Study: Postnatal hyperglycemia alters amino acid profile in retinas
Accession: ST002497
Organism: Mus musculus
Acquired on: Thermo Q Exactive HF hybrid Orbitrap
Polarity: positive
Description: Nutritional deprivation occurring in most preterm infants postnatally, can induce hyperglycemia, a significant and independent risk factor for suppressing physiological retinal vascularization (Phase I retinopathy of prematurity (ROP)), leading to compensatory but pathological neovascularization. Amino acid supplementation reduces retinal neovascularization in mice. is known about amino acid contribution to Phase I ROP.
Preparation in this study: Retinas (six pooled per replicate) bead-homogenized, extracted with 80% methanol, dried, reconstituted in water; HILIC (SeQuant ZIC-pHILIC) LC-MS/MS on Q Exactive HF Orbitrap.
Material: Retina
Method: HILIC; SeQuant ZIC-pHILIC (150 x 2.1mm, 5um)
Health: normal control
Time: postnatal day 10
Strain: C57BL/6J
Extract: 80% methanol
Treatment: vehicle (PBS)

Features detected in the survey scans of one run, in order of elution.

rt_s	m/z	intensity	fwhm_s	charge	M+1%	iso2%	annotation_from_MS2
11	171.149	1.1e6	26	1	7	-
11	199.180	5.1e5	17	1	10	-
15	144.982	2.0e6	152	-	-	-
15	146.980	9.0e5	144	-	-	-
128	128.954	1.2e6	127	1	1	-
135	234.077	9.3e5	115	1	6	3
137	171.113	8.0e5	141	1	7	-	C8H15N2O2+
139	102.128	5.2e5	148	-	-	-
141	836.543	8.2e5	12	1	46	15	PS 40:6, C46H78NO10P [M+H]+
142	904.591	5.9e5	13	1	51	20
144	538.519	5.9e5	12	1	38	7
146	792.554	1.2e6	19	1	52	12
147	760.585	1.7e7	21	1	44	10	PC 34:1, C42H82NO8P [M+H]+
147	734.569	1.3e7	21	1	43	10
147	806.569	7.2e6	20	1	50	27	PC 38:6, C46H80NO8P [M+H]+
147	834.600	5.6e6	17	1	49	15	PC 40:6, C48H84NO8P [M+H]+
147	782.569	4.8e6	20	1	45	25
147	810.601	4.6e6	21	1	49	12	PC 38:4, C46H84NO8P [M+H]+
147	788.617	3.3e6	21	1	49	12	PC 36:1, C44H86NO8P [M+H]+
147	733.557	3.0e6	23	-	-	-
147	786.601	2.8e6	20	1	46	-
147	759.573	1.6e6	23	-	-	-
147	832.585	9.8e5	20	1	52	-
147	878.569	9.4e5	16	1	50	17
147	764.522	8.5e5	21	1	41	-	C43H75NO8P+
147	748.528	7.1e5	16	1	43	-
147	768.554	6.2e5	22	1	46	10
149	371.315	1.4e7	15	1	23	3
151	388.341	1.3e7	13	1	23	2
152	732.554	6.9e6	23	-	-	-
152	706.538	4.6e6	25	1	40	9	PC 30:0, C38H76NO8P [M+H]+
152	758.570	3.3e6	21	-	-	-
152	730.538	7.1e5	20	1	42	-
152	366.373	6.2e5	17	1	27	-
154	338.341	2.6e6	17	1	21	2
154	300.198	8.6e5	17	2	35	-
154	326.305	8.2e5	19	1	20	-
154	284.294	7.9e5	17	1	21	-
154	704.523	7.1e5	20	1	38	-
154	312.326	5.3e5	15	1	23	-
156	174.128	3.1e6	22	1	10	-	2,2,4-Trimethyl-1,2-dihydroquinoline, C12H15N [M+H]+
156	293.190	5.6e5	19	2	29	-
157	393.285	3.2e6	15	1	21	2
157	303.231	1.7e6	15	1	22	-
157	376.259	7.6e5	15	1	23	-
157	121.065	7.1e5	7	-	-	-
159	328.321	1.9e7	20	1	20	-
159	259.190	1.1e6	14	1	16	-
159	279.231	9.5e5	15	1	17	-	C18H31O2+
161	300.289	6.6e6	17	1	18	1
161	331.216	7.7e5	19	1	32	-
163	404.206	6.7e7	16	1	24	3	C22H30NO6+
163	387.179	3.7e7	16	1	23	3	C22H27O6+
163	223.096	2.3e7	12	1	11	1
163	177.054	2.1e7	12	1	10	-
163	149.023	1.8e7	12	1	8	-
163	190.050	3.5e6	12	1	7	-	C10H8NO3+
163	267.122	2.8e6	16	1	13	-	C14H19O5+
163	105.070	2.3e6	14	1	6	-	C8H9+
163	307.216	1.4e6	19	1	21	-	C21H27N2+
163	703.575	1.2e6	33	1	38	8
163	121.065	1.1e6	10	1	7	-
163	195.065	1.1e6	12	1	8	-
163	430.203	9.1e5	16	1	25	-
163	432.238	5.1e5	16	1	20	-
163	311.185	4.9e5	12	1	26	-
164	243.183	2.8e6	17	2	25	-
164	236.113	9.1e5	12	-	-	-
164	508.180	5.0e5	16	1	31	-
164	338.141	4.7e5	12	1	17	-
166	288.105	7.0e5	17	1	20	-
166	384.295	6.8e5	15	1	16	-
168	300.159	6.2e6	15	1	18	2
168	316.211	4.1e6	15	1	15	-
168	206.067	1.4e6	10	1	7	-	C8H16NOS2+
168	116.053	8.9e5	14	-	-	-
168	194.140	6.7e5	10	-	-	-
169	199.180	3.6e6	12	1	9	-	C11H23N2O+
169	228.195	1.0e6	14	1	22	-
171	331.204	1.6e6	12	1	14	5
171	524.371	7.9e5	18	1	29	-
171	295.180	6.2e5	17	-	-	-
171	370.258	5.9e5	14	1	20	-
171	203.121	5.8e5	10	-	-	-
171	309.227	5.4e5	12	1	18	-
171	88.022	5.0e5	17	-	-	-
171	326.253	4.8e5	13	-	-	-
173	225.196	1.2e7	15	1	12	1
173	229.137	1.2e7	13	1	12	4	C11H21N2OS+
173	187.126	4.1e6	12	1	6	4
173	624.272	1.6e6	12	1	33	29
175	178.035	9.9e5	12	-	-	-
175	220.046	6.5e5	12	1	9	14
176	238.032	3.2e6	14	1	13	33
176	251.185	1.2e6	12	1	16	-
176	496.339	1.2e6	18	1	26	-	LPC 16:0, C24H50NO7P [M+H]+
178	238.099	4.4e8	14	1	14	33	Ketamine, C13H16ClNO [M+H]+
178	207.057	7.5e6	14	1	10	25	C12H12ClO+
178	125.015	6.1e6	14	1	6	29	C7H6Cl+
178	179.062	3.3e6	14	1	11	30	C11H12Cl+
178	166.042	2.0e6	14	-	-	-	C9H9ClN+
178	220.088	1.7e6	14	1	12	32
178	230.084	1.3e6	10	-	-	-
181	171.149	3.1e7	11	1	8	-
181	213.159	2.7e7	11	1	9	1	C11H21N2O2+
181	240.029	9.6e5	16	-	-	-
181	217.100	7.4e5	11	1	13	-
183	238.164	1.3e6	7	1	15	-
183	254.094	8.1e5	14	1	16	33
183	175.090	7.4e5	10	-	-	-
183	124.087	4.9e5	12	-	-	-
184	233.110	5.9e5	18	-	-	-
186	221.074	3.1e6	14	1	11	4
186	244.190	2.0e6	10	1	13	-	C13H26NO3+
186	226.180	8.2e5	11	-	-	-
187	224.083	5.6e6	14	1	12	29	C12H15ClNO+
188	195.124	2.9e6	8	1	8	-	C9H15N4O+
188	193.143	1.0e6	9	1	8	-
188	388.254	6.2e5	9	1	18	-
189	201.123	1.6e6	7	1	7	2
189	190.089	9.8e5	8	-	-	-	C8H16NO2S+
189	251.981	7.6e5	51	-	-	-
189	359.987	6.7e5	44	-	-	-
191	353.232	2.2e6	8	1	18	-
191	344.227	9.7e5	8	1	16	-	C14H30O8 [M+NH4]+
191	393.224	9.1e5	10	1	21	-
191	180.102	7.5e5	8	1	9	-
191	388.269	5.7e5	8	1	19	-
191	128.107	5.7e5	8	-	-	-
192	156.138	4.3e6	10	1	7	5
192	157.133	3.5e6	9	1	6	-	C8H17N2O+
194	159.113	2.6e6	10	1	5	-	C7H15N2O2+
194	300.201	1.7e6	7	1	10	-
195	187.144	1.9e6	11	1	6	-
195	194.117	1.5e6	9	-	-	-
195	265.164	6.9e5	8	-	-	-
197	192.159	9.6e6	10	1	8	-	Triisopropanolamine, C9H21NO3 [M+H]+
197	176.074	9.3e6	6	1	6	3	C7H14NO2S+
197	302.196	5.1e6	6	1	14	-
197	239.148	2.0e6	6	1	7	2
197	256.175	2.0e6	6	1	9	2
197	251.139	7.5e5	7	1	12	-
198	239.139	8.2e5	9	-	-	-
198	332.243	5.2e5	7	1	14	-
198	173.074	5.0e5	14	-	-	-
203	117.102	2.6e6	17	1	5	-
203	104.071	1.1e6	65	1	3	-
203	195.122	1.0e6	18	-	-	-
204	88.076	4.8e5	26	-	-	-
208	143.118	2.5e6	16	1	6	-
208	114.092	1.5e6	17	1	5	-
208	145.097	1.5e6	20	1	5	-
215	162.058	4.2e6	43	1	5	-	C6H12NO2S+
216	198.052	8.1e5	16	1	4	-
217	222.114	1.5e6	8	-	-	-
217	181.026	1.0e6	16	1	5	-
218	154.097	7.9e5	21	-	-	-
220	128.954	8.3e5	62	-	-	-
224	167.993	5.8e5	13	1	6	6
225	138.091	8.3e5	32	1	6	-
230	221.110	2.0e7	28	1	13	5	C12H16N2S [M+H]+
240	144.982	3.7e6	29	1	3	44
244	298.096	5.1e6	27	1	11	-	5'-methylthioadenosine, C11H15N5O3S [M+H]+
244	174.022	1.8e6	29	1	4	3	C6H8NO3S+
248	192.069	6.6e5	29	-	-	-
252	88.076	1.6e6	17	1	3	8
254	131.081	7.0e6	17	1	4	-
255	123.030	1.7e6	5	-	-	-
255	159.113	9.6e5	25	1	7	-
256	89.071	5.2e6	16	1	2	-
256	123.080	2.1e6	9	-	-	-
263	123.031	3.9e6	10	1	8	-
264	80.050	6.0e5	21	1	7	-
265	123.055	3.9e8	21	1	7	-
265	164.082	1.5e6	18	1	10	-	C8H10N3O+
267	124.052	2.8e6	18	-	-	-
267	119.061	1.0e6	20	1	8	-
268	123.080	3.6e6	8	1	8	-
268	175.047	7.7e5	18	1	6	-
268	123.129	5.7e5	10	-	-	-
269	123.079	1.2e6	10	-	-	-
277	123.031	1.4e6	8	-	-	-
280	153.066	1.3e7	26	-	-	-
280	130.086	5.0e5	23	-	-	-
284	154.069	8.9e5	21	1	5	-
285	206.048	6.7e5	49	1	6	-
285	205.064	6.6e5	22	1	7	4
286	148.042	1.7e7	26	1	5	4
286	250.093	2.9e6	20	1	9	-	C10H12N5O3+
286	152.050	1.4e6	22	-	-	-
291	176.037	3.0e6	25	1	5	-
293	246.170	7.6e6	35	1	12	-
297	202.180	9.8e6	30	1	12	-
304	226.053	1.6e6	25	1	9	3	C10H12NO3S+
305	121.040	9.5e5	23	1	5	1
306	139.050	1.7e6	25	1	5	-
311	146.027	1.3e6	26	1	4	3
318	124.039	3.3e6	22	1	6	-
325	229.154	6.5e5	32	1	9	-
333	113.035	2.1e6	16	1	3	-
